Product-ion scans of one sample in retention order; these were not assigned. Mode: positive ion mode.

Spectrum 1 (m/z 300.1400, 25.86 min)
mz:
128.1444; 205.1490; 212.0047; 225.7401; 239.2686; 240.1748; 252.1801; 254.2650; 266.1838; 283.1863
RA:
67; 102; 140; 114; 103; 236; 78; 220; 130; 999

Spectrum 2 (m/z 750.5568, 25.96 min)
mz:
361.2145; 364.2134; 387.3430; 390.2617; 549.4471; 577.4571; 591.5108; 715.5004; 732.6119; 733.5773
RA:
179; 238; 117; 999; 138; 116; 165; 186; 360; 114

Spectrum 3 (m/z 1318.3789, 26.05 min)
mz:
589.2551; 925.8039; 1024.0066; 1035.1659; 1180.7157; 1205.8545; 1216.2552; 1260.0002; 1281.1019; 1301.2081
RA:
174; 426; 271; 211; 219; 313; 221; 387; 258; 999

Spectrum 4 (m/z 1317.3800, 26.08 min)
mz:
567.4672; 948.3922; 982.8930; 1126.6959; 1232.6006; 1260.1823; 1271.3079; 1297.0583; 1298.8414; 1299.9106
RA:
384; 298; 235; 489; 361; 320; 275; 373; 999; 947

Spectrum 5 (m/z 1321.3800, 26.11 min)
mz:
345.1899; 923.7708; 1055.4597; 1100.2620; 1182.8927; 1211.0043; 1232.7225; 1236.6741; 1302.8434; 1303.9365
RA:
263; 249; 415; 380; 483; 371; 500; 439; 999; 351

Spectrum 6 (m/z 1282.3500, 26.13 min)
mz:
342.9984; 354.9343; 356.0111; 357.0598; 428.9756; 429.9622; 431.0087; 432.0164; 505.0934; 505.9826
RA:
395; 766; 497; 999; 410; 441; 640; 735; 690; 430

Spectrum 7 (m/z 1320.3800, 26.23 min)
mz:
951.3428; 985.7620; 1136.1797; 1232.0475; 1232.8866; 1260.0991; 1262.1351; 1276.9482; 1302.1244; 1302.9467
RA:
192; 196; 199; 266; 210; 345; 378; 215; 999; 778

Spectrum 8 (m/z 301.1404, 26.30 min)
mz:
147.0053; 169.1629; 187.1517; 217.2129; 225.8890; 238.9578; 240.2924; 241.2768; 259.1914; 283.3271
RA:
251; 134; 194; 137; 173; 159; 999; 272; 396; 610

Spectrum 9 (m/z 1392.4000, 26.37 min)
mz:
1042.8010; 1057.7703; 1104.2758; 1118.1904; 1290.1561; 1321.2875; 1333.0490; 1357.2046; 1374.6575; 1390.8933
RA:
150; 127; 203; 162; 154; 165; 288; 378; 780; 999

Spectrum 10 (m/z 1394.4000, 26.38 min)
mz:
1097.7903; 1108.8191; 1129.8031; 1158.0311; 1162.2283; 1277.9430; 1324.3264; 1334.2928; 1375.9034; 1392.8496
RA:
403; 316; 286; 245; 244; 231; 296; 393; 999; 622

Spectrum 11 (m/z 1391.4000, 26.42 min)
mz:
1277.5426; 1295.8967; 1325.1677; 1330.6742; 1331.7516; 1337.9901; 1361.4340; 1372.4240; 1373.2136; 1374.0918
RA:
472; 495; 502; 564; 912; 418; 580; 892; 999; 768

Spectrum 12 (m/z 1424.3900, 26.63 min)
mz:
325.0191; 326.9984; 340.9222; 355.0008; 358.9654; 414.9962; 428.9679; 502.9852; 577.1089; 1407.1591
RA:
127; 89; 461; 864; 64; 74; 999; 500; 59; 42

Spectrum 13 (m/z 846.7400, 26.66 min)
mz:
547.4293; 548.3995; 549.3823; 574.4173; 575.4131; 600.4330; 601.4236; 811.6327; 828.8912; 829.6266
RA:
157; 347; 371; 100; 117; 234; 310; 78; 99; 999

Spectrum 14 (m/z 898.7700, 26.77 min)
mz:
598.4792; 599.4691; 600.4872; 601.4664; 602.4388; 603.4767; 863.6332; 880.8836; 881.6649
RA:
45; 138; 316; 332; 46; 40; 50; 179; 999

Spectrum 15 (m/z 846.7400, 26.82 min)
mz:
547.3978; 548.4055; 549.3977; 550.4225; 551.4184; 573.3979; 600.4330; 601.4299; 811.6523; 829.5744
RA:
131; 161; 232; 186; 204; 191; 136; 204; 143; 999

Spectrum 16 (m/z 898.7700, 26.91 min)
mz:
597.4360; 598.4644; 599.4351; 600.4390; 601.4318; 602.4441; 603.4472; 863.6188; 880.9547; 881.6774
RA:
40; 137; 195; 176; 227; 137; 145; 76; 144; 999

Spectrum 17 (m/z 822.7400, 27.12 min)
mz:
522.4653; 523.4859; 524.4636; 525.4474; 548.4790; 549.4661; 550.4742; 551.4691; 576.5086; 577.4944
RA:
423; 698; 800; 817; 752; 999; 322; 357; 598; 789

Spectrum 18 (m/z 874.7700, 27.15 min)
mz:
573.4662; 574.4824; 575.4885; 576.4837; 577.4783; 601.5294; 602.5322; 603.4964; 839.6420; 857.7092
RA:
128; 407; 523; 431; 436; 212; 358; 476; 128; 999

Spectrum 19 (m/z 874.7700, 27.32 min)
mz:
574.4815; 575.4711; 576.4916; 577.4713; 578.4860; 579.4548; 600.4927; 601.4628; 839.6744; 857.6927
RA:
91; 175; 255; 324; 93; 101; 265; 318; 104; 999

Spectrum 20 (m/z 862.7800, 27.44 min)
mz:
562.5201; 563.5055; 564.5196; 565.5124; 577.4836; 588.5085; 589.4932; 602.5505; 603.5161; 845.7441
RA:
449; 632; 660; 642; 291; 367; 450; 489; 614; 999

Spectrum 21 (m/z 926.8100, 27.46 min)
mz:
578.4438; 603.4642; 604.4713; 605.4588; 626.4588; 627.4451; 652.4637; 653.4594; 908.8397; 909.6899
RA:
155; 164; 248; 212; 199; 204; 193; 222; 314; 999

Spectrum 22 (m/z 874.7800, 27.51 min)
mz:
552.4673; 553.4680; 575.4487; 576.4464; 577.4423; 600.4940; 601.4858; 603.4399; 857.0229; 857.6794
RA:
75; 61; 999; 51; 154; 56; 186; 463; 42; 371

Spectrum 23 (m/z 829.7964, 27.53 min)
mz:
95.0853; 109.1010; 225.2212; 272.2965; 523.4716; 570.5474
RA:
63; 47; 106; 89; 454; 999

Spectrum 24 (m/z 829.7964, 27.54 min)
mz:
523.4186; 569.8625; 570.4844; 812.6643
RA:
384; 107; 999; 47

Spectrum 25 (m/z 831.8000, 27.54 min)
mz:
523.4135; 524.3990; 525.3842; 570.5409; 571.5110; 572.4315; 814.6776
RA:
107; 346; 321; 267; 880; 999; 99

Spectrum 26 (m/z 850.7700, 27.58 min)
mz:
549.4774; 550.4615; 551.4147; 576.4728; 577.4708; 578.4759; 579.4540; 604.4688; 605.4796; 833.6949
RA:
300; 979; 999; 569; 807; 382; 457; 170; 213; 300

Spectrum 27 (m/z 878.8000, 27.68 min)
mz:
577.4363; 578.4454; 579.4358; 580.4473; 597.3715; 599.4045; 603.4415; 604.4615; 623.3768; 861.6224
RA:
386; 443; 452; 300; 755; 677; 326; 474; 999; 537

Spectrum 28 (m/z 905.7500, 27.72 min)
mz:
599.4265; 601.4418; 603.4626; 605.4416; 621.3958; 623.4363; 624.4269; 625.4381; 649.4021; 887.6406
RA:
69; 98; 135; 60; 242; 999; 70; 804; 139; 85

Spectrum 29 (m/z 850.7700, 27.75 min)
mz:
550.4240; 551.4294; 552.4346; 553.4124; 575.4719; 576.4538; 577.4043; 578.3997; 579.5099; 833.5792
RA:
159; 351; 672; 639; 224; 859; 999; 108; 123; 118

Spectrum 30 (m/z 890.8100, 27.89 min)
mz:
589.4647; 590.4838; 591.4717; 592.4769; 593.4565; 601.5015; 602.4692; 603.4685; 617.4708; 873.7247
RA:
262; 766; 932; 634; 651; 240; 755; 881; 190; 999

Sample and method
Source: Homo sapiens
Mass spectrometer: LTQ Velos ETD
Method: LC-MS/MS lipidomics, positive mode
Material: blood plasma
Clinical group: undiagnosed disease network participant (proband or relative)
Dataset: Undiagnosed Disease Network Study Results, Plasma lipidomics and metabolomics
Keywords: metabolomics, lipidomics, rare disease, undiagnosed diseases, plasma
